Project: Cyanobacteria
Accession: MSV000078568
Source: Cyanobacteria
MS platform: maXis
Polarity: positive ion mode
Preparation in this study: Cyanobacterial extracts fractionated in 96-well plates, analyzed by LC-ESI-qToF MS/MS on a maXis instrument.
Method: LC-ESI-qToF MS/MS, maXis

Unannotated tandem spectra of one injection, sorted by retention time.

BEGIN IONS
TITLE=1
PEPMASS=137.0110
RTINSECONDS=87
90.9851 73
97.9927 194
98.0843 58
105.9740 65
106.9980 999
109.0033 65
109.9801 63
110.9906 74
114.9807 69
116.0031 649
116.9311 133
116.9645 50
116.9999 54
117.9276 59
119.9980 58
125.0077 139
126.0382 52
134.9383 52
134.9834 74
END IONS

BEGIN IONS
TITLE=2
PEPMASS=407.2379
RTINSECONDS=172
98.0959 99
147.9809 97
150.1022 103
151.0719 94
155.0844 95
171.1079 95
205.0223 103
206.1053 105
209.1131 298
213.0805 97
215.1083 97
218.1461 94
220.0818 97
224.0821 112
232.0242 97
237.0812 97
264.1378 95
265.0566 94
266.1472 95
273.0460 103
273.1579 99
293.0579 103
300.1225 107
308.1336 95
310.1178 120
331.1681 138
345.1787 109
347.0709 133
373.1938 137
375.1802 168
379.1035 97
388.1821 163
389.1609 125
389.1932 202
390.0913 127
405.1866 999
END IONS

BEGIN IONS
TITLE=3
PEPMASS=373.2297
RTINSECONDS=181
107.0834 226
160.0882 250
163.0709 190
169.1222 206
172.0519 202
181.1234 194
182.1159 198
189.0838 194
195.0925 262
195.1134 206
201.0986 222
202.0283 226
211.1510 202
212.1942 337
216.0935 242
219.1000 226
220.1029 190
223.1341 202
226.1261 198
239.0409 218
239.1486 190
247.0526 226
275.1984 210
287.1535 198
291.0959 234
296.1802 202
299.1135 274
330.1822 369
331.2266 202
342.1536 206
343.1884 520
344.1040 222
353.1794 218
355.1865 504
357.2017 317
371.1800 999
END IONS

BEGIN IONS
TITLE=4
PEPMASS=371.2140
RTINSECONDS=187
100.1113 411
119.0479 389
121.0619 411
135.0818 404
145.1020 375
146.1011 331
159.0775 367
166.9756 331
173.1325 433
179.0668 353
179.1095 331
181.0539 647
193.0492 375
195.1011 470
197.1303 360
201.0113 331
203.0227 345
217.1014 360
218.1232 389
226.0844 360
232.1005 411
244.0990 353
261.0228 382
261.1836 477
271.0703 353
272.1430 338
289.1416 397
296.1332 353
312.1162 404
332.6520 345
337.0883 375
345.6937 419
346.0602 338
355.1844 698
364.1865 463
369.1636 999
END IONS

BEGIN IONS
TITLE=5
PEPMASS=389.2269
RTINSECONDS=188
145.0948 36
151.0331 24
161.0949 26
165.0508 26
177.0510 23
177.0843 44
189.0545 23
191.0646 63
207.0990 41
220.0661 23
223.1423 25
245.1144 24
255.1324 28
257.1547 29
262.1143 50
271.1122 30
283.1482 94
285.1417 40
291.1193 32
301.1438 40
302.1411 30
303.1176 77
305.1350 65
315.1591 40
327.1557 22
343.1489 665
344.1523 98
345.1624 139
355.1836 51
359.2064 23
370.1618 23
371.1798 96
372.1860 44
373.1924 87
374.2020 48
387.1964 999
END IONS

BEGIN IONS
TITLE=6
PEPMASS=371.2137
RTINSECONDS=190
86.9677 132
107.0486 166
109.0630 139
109.0986 184
129.0552 127
143.0779 173
149.0630 137
159.1165 132
171.1095 134
177.0871 187
181.1212 178
198.1352 137
199.1170 150
205.0804 134
207.1006 464
215.1063 196
221.1145 205
225.0971 146
231.1740 132
251.1308 137
253.1312 168
275.8698 137
283.1501 148
291.1939 143
309.2400 141
321.0410 141
333.2024 146
341.1803 175
352.1338 137
353.1667 150
354.6632 143
355.1837 248
357.2050 187
368.1394 155
369.1642 999
369.2917 162
END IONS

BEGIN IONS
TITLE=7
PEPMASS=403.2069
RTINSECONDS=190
57.9652 71
105.1236 63
177.0866 999
178.0920 152
191.0670 60
206.8755 64
207.0947 376
208.0978 83
219.0564 79
221.1109 143
227.0646 91
253.1417 177
263.1209 68
263.1629 84
275.1232 80
283.1471 574
284.1541 89
285.1469 100
297.1626 315
298.1692 72
303.1061 71
313.8810 72
319.1163 91
329.1881 114
359.1450 76
371.1844 64
373.2158 124
373.2836 64
376.6792 62
385.1632 76
387.1486 97
387.1840 64
389.1943 99
401.1556 113
401.2205 83
403.2101 104
END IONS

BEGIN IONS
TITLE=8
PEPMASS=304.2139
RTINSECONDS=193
104.9947 582
107.0832 593
119.0832 637
131.0818 659
133.1040 538
135.0776 999
138.0612 593
151.0010 604
151.0703 977
155.0983 538
160.0754 516
173.0924 593
178.0319 494
179.0532 538
180.9197 527
189.0928 516
191.1013 802
194.1039 615
201.1279 593
203.0884 516
206.0910 747
224.1166 604
233.0896 560
237.1671 615
246.0991 604
253.0164 593
256.1700 681
256.1955 505
257.1260 900
263.1328 538
263.1605 549
265.1435 516
271.1845 549
287.1288 615
296.1155 549
302.1564 648
END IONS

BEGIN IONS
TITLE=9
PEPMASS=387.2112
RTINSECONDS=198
107.0896 169
139.0356 203
140.9601 175
148.0514 203
148.0829 179
151.0208 189
161.0845 199
169.0187 192
170.1047 179
173.0586 169
185.0891 257
189.1283 186
197.0379 186
207.0637 213
208.0332 182
219.0589 260
229.0817 213
232.1034 172
233.0778 223
245.1106 169
247.1059 189
255.1188 186
260.1070 172
271.1319 206
285.1469 169
301.1050 186
315.1298 169
324.1217 189
331.1480 169
339.1707 196
341.1326 999
343.1478 412
347.1383 179
371.1788 260
373.1903 273
385.1612 219
END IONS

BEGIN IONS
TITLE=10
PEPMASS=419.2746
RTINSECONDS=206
113.0022 86
121.0628 104
139.0336 97
167.0641 101
177.0855 102
207.0957 148
208.1050 104
217.1176 101
221.0756 91
229.1231 93
231.0705 87
231.1319 170
245.1106 91
249.1047 85
253.1366 158
254.1324 101
259.0872 118
283.1515 156
289.1397 90
297.1663 245
303.1588 139
303.1859 112
311.1843 121
329.1996 95
341.2066 92
343.2012 103
348.1552 88
353.1714 150
373.1967 394
374.1993 122
375.1425 93
399.2084 121
400.1744 88
403.2372 87
417.1530 88
417.2241 999
END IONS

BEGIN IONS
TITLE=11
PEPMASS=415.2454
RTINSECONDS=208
107.0545 500
149.0289 460
152.0007 431
159.1024 450
161.0491 411
170.0656 568
173.0742 441
186.0993 490
189.0461 558
193.0821 411
201.1747 500
207.1010 431
212.0803 411
226.1230 500
227.0458 411
227.0968 490
231.0976 431
231.1339 450
233.0793 872
235.1058 441
286.1282 607
287.1594 490
305.1609 431
316.1861 460
319.0815 500
324.1143 509
329.1373 509
341.1365 431
341.6566 441
373.1966 999
378.1435 627
381.1024 529
396.1137 460
399.2112 636
401.1084 441
413.1896 636
END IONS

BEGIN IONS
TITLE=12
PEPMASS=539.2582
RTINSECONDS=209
146.8622 710
157.0954 618
191.1428 710
203.1048 618
207.1008 605
213.1049 723
225.1366 789
228.0699 894
229.9796 618
243.0831 631
248.0297 671
254.1768 605
267.1748 631
280.0869 605
282.0524 605
283.1197 671
284.1320 697
291.1194 644
301.1011 657
332.0821 671
357.1367 684
361.0858 631
381.8452 750
400.1849 631
400.4597 815
403.1447 644
409.2059 605
416.2336 618
485.0116 697
498.9888 618
499.1938 684
502.2175 973
507.4857 684
527.7218 684
536.2220 618
536.3096 999
END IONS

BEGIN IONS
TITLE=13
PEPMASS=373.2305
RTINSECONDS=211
129.0526 224
147.0766 252
161.0956 176
167.0629 166
179.0641 155
185.0880 218
191.0661 239
192.0685 200
203.1064 218
205.0896 153
212.2008 305
219.0470 168
220.1059 155
232.1034 203
246.9964 179
257.1237 195
259.1323 242
263.1622 184
268.1374 300
269.1550 266
270.1460 171
273.1880 247
275.1935 192
287.0820 155
287.1209 224
322.1491 158
325.1424 174
327.1528 481
328.1508 260
354.2475 184
355.1843 373
356.1881 174
357.1700 494
357.1986 363
368.0977 160
371.1811 999
END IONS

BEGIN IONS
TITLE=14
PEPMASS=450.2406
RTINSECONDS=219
111.0434 529
143.0835 623
145.1024 552
148.1270 541
159.1181 623
161.0118 564
161.0573 564
174.0241 552
178.0460 564
178.0911 647
214.9109 541
215.0305 564
218.1590 576
236.9905 635
244.1432 611
278.0927 541
280.1111 576
284.1263 623
295.9148 834
297.1521 552
300.9556 541
311.1156 576
314.0999 541
316.1633 541
321.1768 552
325.9888 588
327.1218 576
338.1827 541
357.1747 705
366.0282 552
379.2101 541
382.2022 670
409.1549 564
415.2122 599
447.2827 811
448.2538 999
END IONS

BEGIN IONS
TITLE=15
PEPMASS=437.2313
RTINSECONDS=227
151.1195 348
157.1003 329
159.1100 368
175.0718 522
191.0676 374
197.0489 374
215.1085 335
221.0394 335
222.1450 348
237.0710 342
255.1772 342
259.1190 354
309.0850 451
320.9294 348
340.2122 335
342.1960 419
343.1532 374
351.1323 342
355.0706 419
355.1866 999
357.1959 593
359.2144 703
369.1712 445
375.1795 387
375.2102 496
386.2290 335
389.1913 354
391.1677 419
391.1943 574
397.1947 606
405.2532 561
419.2528 484
428.6612 380
434.2696 419
435.1769 464
435.2299 600
END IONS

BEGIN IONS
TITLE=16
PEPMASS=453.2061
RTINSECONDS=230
133.1063 242
145.1017 209
159.0195 294
179.1419 455
191.0666 338
192.0683 338
203.0138 226
207.0379 222
211.0755 230
224.0863 222
248.1736 205
261.1332 209
269.0128 246
270.8830 209
287.1559 201
289.1561 214
289.8740 201
302.1155 234
324.1750 214
351.1694 242
357.1639 270
360.2386 201
367.9827 226
373.1838 709
375.1418 330
375.1808 359
377.1883 286
404.1732 238
407.3674 205
415.2152 214
417.2227 217
424.2178 411
431.1950 217
439.2193 205
450.1990 999
451.2051 801
END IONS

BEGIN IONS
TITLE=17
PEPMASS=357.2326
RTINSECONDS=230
81.0537 422
105.0714 422
133.1063 431
135.1116 431
137.9466 396
142.0751 387
156.1487 379
160.0754 379
169.1065 448
183.0813 422
187.1351 500
209.0476 448
211.1450 456
220.9239 413
222.1627 474
224.9870 387
231.1368 431
245.1290 448
259.9654 405
267.1614 413
269.1529 370
275.9084 396
276.2458 413
293.1692 835
295.1765 422
297.1725 439
302.2159 482
311.1813 448
313.0977 396
316.2288 396
340.2414 525
341.2059 964
342.2033 474
355.1823 999
355.2408 508
355.2784 818
END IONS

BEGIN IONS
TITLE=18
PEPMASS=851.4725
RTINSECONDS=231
68.9440 33
117.0687 33
209.1454 34
229.0776 30
230.9280 38
257.0468 35
261.1509 29
270.7324 30
286.0170 30
317.1642 30
321.1360 37
336.7114 30
349.2102 40
361.0967 30
365.2007 37
374.1902 30
385.2477 32
388.0225 30
406.4399 30
413.3023 33
417.2163 37
433.1876 30
433.2475 32
436.2189 34
437.1915 999
438.1914 392
439.2024 107
440.1824 36
491.2818 30
558.1467 30
565.4117 32
584.8672 39
633.3570 32
653.7810 41
739.1995 30
809.0136 32
END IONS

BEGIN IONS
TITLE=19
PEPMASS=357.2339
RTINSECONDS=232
48.9614 270
122.1030 244
128.0100 249
151.1161 236
153.1268 288
154.0319 218
158.9895 240
167.0706 218
192.1126 218
197.1300 222
212.1997 445
213.0089 227
218.8908 249
222.1954 227
236.0865 214
253.0103 214
255.1105 236
275.1755 227
277.0769 218
277.1756 231
278.0751 236
279.1216 218
279.1693 222
279.1974 462
283.2066 214
293.1706 558
295.1880 340
299.1978 301
313.1829 619
315.9003 218
331.3134 236
339.1947 288
341.2080 750
355.1814 938
355.2419 999
355.2795 776
END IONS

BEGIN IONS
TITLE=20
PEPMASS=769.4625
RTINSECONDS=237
67.8922 20
111.0768 22
143.9679 22
149.0220 19
182.0384 20
190.1840 19
226.1027 21
257.1147 19
319.0681 22
323.1198 22
331.2672 20
333.9788 22
350.6523 28
354.8579 21
355.1848 102
356.1919 46
357.1901 20
374.2800 22
382.2000 19
387.1379 19
398.1973 21
418.9881 25
429.1983 23
429.9574 22
437.1923 999
438.1956 190
439.1976 65
453.1659 20
459.1494 20
462.0884 23
462.7090 21
527.5079 20
529.2282 21
601.8185 26
620.8188 22
684.7847 19
END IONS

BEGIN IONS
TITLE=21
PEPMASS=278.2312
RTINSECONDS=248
96.0879 616
105.9107 602
122.0702 616
122.9691 972
123.1193 643
132.0089 712
133.0630 794
134.9408 630
137.0950 602
138.0241 616
151.1043 712
153.0531 643
162.9373 972
171.9478 657
177.1597 684
184.1697 712
187.0839 671
188.1008 602
192.0357 794
194.0711 766
201.9692 684
211.9793 630
216.8875 630
218.1351 657
227.0943 602
230.8681 616
233.0599 657
235.1102 657
236.1110 808
241.0031 589
243.2106 684
245.1265 589
246.9310 602
248.1994 616
259.2061 602
276.2334 999
END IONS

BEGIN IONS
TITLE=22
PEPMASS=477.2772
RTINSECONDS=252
121.0587 749
135.1121 682
159.1306 799
169.0139 799
194.1129 682
203.0571 716
204.9334 682
210.9838 666
211.0937 849
241.0336 899
263.1241 616
267.1754 833
280.1542 682
285.1133 799
290.1124 749
302.9926 699
318.1055 599
319.1216 732
321.1373 599
323.1056 783
329.1623 599
348.1634 633
361.3402 799
368.1826 649
383.0956 749
383.1930 749
389.1657 599
397.2726 783
404.1614 749
415.2849 633
423.0806 999
430.8454 716
442.2105 682
443.2157 616
475.3350 633
475.7339 966
END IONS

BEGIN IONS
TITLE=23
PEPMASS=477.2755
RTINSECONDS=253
125.0593 730
140.9176 788
149.0948 865
155.0789 903
180.1686 730
182.1161 769
185.0503 999
193.9879 730
202.0597 942
238.0728 960
238.1496 845
241.1693 711
242.9251 749
244.0587 960
247.0310 942
247.9767 922
261.0422 730
272.0872 769
294.9186 865
320.8979 807
331.2270 865
341.1790 749
346.1492 826
347.2036 730
372.9293 865
390.1474 826
397.1768 942
401.1570 884
401.2379 826
411.2179 999
412.2316 769
433.1822 730
438.1926 788
444.2730 942
447.6973 769
462.2334 769
END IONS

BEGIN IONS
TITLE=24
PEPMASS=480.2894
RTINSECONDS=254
115.0705 81
121.8659 92
136.0832 82
136.1203 77
191.0992 91
199.0242 91
204.1760 82
204.8905 79
216.1525 91
217.1632 81
246.9875 94
247.0970 101
283.0533 81
284.1561 87
288.0918 87
290.8144 97
293.1101 84
303.0028 82
326.3838 81
348.1632 81
355.1929 92
390.1714 87
399.2226 92
400.1259 77
401.1976 77
401.2290 81
409.7060 82
413.2308 121
422.7529 82
430.4693 89
444.2704 111
445.2665 123
457.1172 99
477.2333 342
477.3316 86
478.2325 999
END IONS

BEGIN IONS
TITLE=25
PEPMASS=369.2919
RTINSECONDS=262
98.0338 147
113.0200 89
113.0385 69
151.0755 53
169.0800 103
217.8708 56
219.0573 91
219.1392 56
220.1389 53
225.1043 61
225.1416 158
226.1405 60
241.0120 51
251.1174 61
253.1760 173
254.1826 199
257.1028 84
267.1624 71
269.1664 78
271.0807 51
277.9764 60
283.1897 159
286.1696 59
291.1840 98
292.0991 56
292.9454 53
295.1871 999
296.1876 159
297.1931 79
309.2026 65
350.2687 53
351.2511 348
354.1910 52
357.6720 56
367.2010 57
367.2169 70
END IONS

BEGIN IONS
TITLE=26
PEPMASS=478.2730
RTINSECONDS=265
109.0973 749
142.9479 605
163.1456 657
182.0550 592
192.1494 592
210.0860 618
250.1733 605
261.1395 618
267.1727 684
274.0188 605
291.0663 618
297.0941 854
314.8803 671
325.1882 671
332.0581 592
333.2074 592
334.1870 894
334.9114 710
353.1850 592
364.1575 644
376.0196 618
376.2130 618
381.1471 644
398.0711 592
401.1667 618
401.2369 684
407.2733 749
411.0014 605
411.7199 618
412.4553 736
413.1374 710
424.1916 592
432.2727 592
444.9740 710
475.2907 815
476.2226 999
END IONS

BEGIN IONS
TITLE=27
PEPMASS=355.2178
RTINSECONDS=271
103.0684 602
106.0766 615
111.1082 615
131.0798 589
133.0653 730
136.0854 653
141.0217 589
150.0978 627
155.0591 627
160.1313 730
161.1302 653
175.0782 666
176.0778 653
179.1401 666
187.9124 679
189.1258 717
204.0877 705
204.1730 743
220.9278 999
221.0876 589
226.9443 691
231.1343 589
252.8999 589
273.0896 820
279.1993 627
288.9165 973
299.0106 615
299.1483 627
300.8790 602
303.9873 589
314.1697 602
335.1107 743
335.1636 602
337.1485 794
344.8654 666
353.2560 820
END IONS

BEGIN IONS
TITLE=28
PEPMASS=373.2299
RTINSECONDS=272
161.0948 88
192.0746 76
206.0842 108
213.0993 74
215.1001 96
216.8288 82
217.0956 89
219.0589 999
220.0621 117
229.0119 74
229.0812 72
229.2017 92
237.0083 82
241.1504 154
245.0763 116
247.0967 74
247.1311 69
249.9962 72
271.1655 76
281.1508 76
285.1091 69
286.1323 74
287.1259 92
288.1210 72
300.8789 69
304.9945 78
332.9099 85
353.1489 76
354.1358 110
355.1651 103
356.1935 115
362.2331 81
370.2594 75
371.1470 235
371.1802 215
371.2612 109
END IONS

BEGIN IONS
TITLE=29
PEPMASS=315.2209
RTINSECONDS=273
104.9988 216
121.0736 247
133.0627 208
135.1086 212
161.0894 238
176.1143 212
181.0959 216
187.0235 229
187.1063 221
187.1508 320
189.1555 229
197.1299 428
211.1103 216
211.1508 251
211.9614 259
213.1221 285
229.1952 221
235.1332 216
237.1390 303
239.1496 234
240.1035 238
243.1386 255
243.1697 234
248.9613 208
250.0995 242
255.1755 225
269.1820 208
271.1987 229
278.1479 255
279.1746 221
284.1485 229
297.1781 999
298.1781 385
299.1974 389
313.1738 822
315.2227 805
END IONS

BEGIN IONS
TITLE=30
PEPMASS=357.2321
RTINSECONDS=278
130.0951 126
143.0667 176
150.0980 100
154.9700 148
164.9630 104
165.0704 102
186.0863 98
198.1576 107
203.1082 98
231.1346 96
248.0585 124
262.9304 107
270.8709 102
273.1096 104
273.1623 109
277.1805 113
278.1024 96
279.1831 96
280.9110 107
282.1778 109
288.9209 161
293.1409 107
304.1022 104
308.3201 94
310.1401 102
312.6726 113
313.2219 94
319.2224 109
323.1628 102
326.3803 94
338.9076 100
339.1935 104
341.2137 137
354.3371 115
355.1862 999
355.2746 255
END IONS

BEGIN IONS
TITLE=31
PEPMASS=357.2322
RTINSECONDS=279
107.0487 99
125.0595 102
135.0544 108
139.0082 113
155.0841 99
156.0673 97
161.1254 108
169.0994 173
173.1534 141
175.0706 102
221.1501 138
222.1814 108
223.1229 136
225.1761 108
232.1920 134
233.0785 108
237.0793 118
241.0091 118
245.0989 99
246.1033 106
266.8666 97
268.1460 148
277.1608 125
278.2288 102
279.1677 115
279.2046 191
298.9251 111
299.9343 106
313.0946 99
313.1750 118
328.7545 148
332.1774 120
336.3148 129
347.1505 104
355.1882 999
355.2807 618
END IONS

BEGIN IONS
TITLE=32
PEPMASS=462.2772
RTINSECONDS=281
109.1116 606
113.0787 561
117.0648 617
122.0286 550
171.0227 583
197.0747 999
198.0455 572
205.0844 550
209.0426 516
229.1960 505
237.1190 550
239.9440 539
243.0806 527
255.0922 550
265.0681 561
317.2257 617
323.3990 494
333.0266 719
334.0299 752
336.1358 583
342.0845 572
352.1001 617
356.1528 572
367.4192 707
371.2383 583
377.4366 583
382.2040 561
388.8673 494
396.8402 572
398.1935 684
416.8643 583
424.0104 527
429.4212 595
441.4240 505
443.0061 595
455.3531 539
END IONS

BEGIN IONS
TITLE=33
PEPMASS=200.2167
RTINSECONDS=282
51.9559 102
57.8956 125
96.9446 107
100.9997 132
114.9660 105
116.9787 120
120.9479 107
121.0323 107
122.0546 999
125.0595 127
138.9548 110
140.9530 192
141.0195 122
141.0361 107
145.0352 145
145.0591 122
147.0436 135
152.0527 125
156.9602 275
157.9652 120
157.9993 225
158.0828 107
158.9650 275
159.0001 120
162.9751 112
164.9605 115
167.0891 102
174.9718 415
175.0232 110
175.0754 115
175.9688 142
178.0727 110
181.1240 167
181.9848 297
185.0912 117
197.0776 115
END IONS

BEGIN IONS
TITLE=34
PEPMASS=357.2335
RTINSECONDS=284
65.9950 162
131.0799 139
137.0928 131
141.0572 162
146.8915 147
163.0689 139
184.1202 118
195.1124 234
213.0559 134
220.9342 239
225.0415 126
230.1128 162
237.1649 118
244.2269 136
248.0177 149
257.1466 118
260.1235 144
262.2530 136
265.1555 121
274.1829 116
279.1921 299
281.1761 206
282.1733 178
296.1678 116
299.3379 121
309.1383 124
309.2118 118
314.8972 126
317.0979 136
324.9076 139
325.3562 121
338.8634 139
341.2047 201
342.2464 126
355.1865 999
355.2789 626
END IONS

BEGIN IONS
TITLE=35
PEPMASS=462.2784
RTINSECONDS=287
153.0804 999
277.9034 852
278.1224 826
320.9055 813
459.2710 852
END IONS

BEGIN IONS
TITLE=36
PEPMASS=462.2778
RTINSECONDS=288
190.1677 682
211.0418 600
212.1593 635
222.9178 647
254.1109 588
302.0960 764
342.9098 588
363.7203 682
367.9003 600
392.3016 611
400.7038 623
413.1584 670
419.1744 623
443.2808 600
455.4426 600
459.2764 999
END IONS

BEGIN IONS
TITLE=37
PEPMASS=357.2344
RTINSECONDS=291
135.0472 42
142.9142 45
151.1042 43
155.0889 54
170.1075 42
187.8224 41
193.1517 41
219.0150 49
230.9370 50
231.1586 48
237.8918 47
243.0672 40
243.8754 42
248.0928 48
249.1159 42
249.8956 46
253.1564 42
253.1786 49
263.1852 47
263.8508 40
268.1814 51
279.1906 56
281.1076 46
281.1801 91
288.9193 106
300.1096 55
301.1381 41
305.8782 41
309.9541 49
319.1284 51
323.1804 43
329.1800 45
339.1528 49
342.2094 41
355.1877 999
355.2753 128
END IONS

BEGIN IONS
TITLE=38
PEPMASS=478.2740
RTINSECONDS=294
107.0916 554
154.0344 352
167.1375 428
174.0681 386
175.1148 369
179.0746 369
182.0809 361
186.0749 403
189.0871 411
213.1280 420
249.0934 394
253.0293 420
256.1288 361
263.1298 386
268.1026 428
291.0819 428
296.0096 378
318.1045 386
329.1974 369
346.8823 428
362.1871 361
362.4148 420
386.1939 462
389.6555 403
390.4378 386
405.6946 411
411.9562 428
419.0930 437
432.8626 394
436.2649 369
442.3641 386
459.3103 462
471.5265 437
476.1711 361
476.2090 999
476.2764 764
END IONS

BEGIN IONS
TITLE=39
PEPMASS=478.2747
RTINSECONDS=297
478.0929 5
478.1746 10
478.2334 999
END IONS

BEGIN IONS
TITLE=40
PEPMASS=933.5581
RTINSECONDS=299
478.2329 999
479.2357 293
480.2301 308
481.2317 99
482.2354 13
END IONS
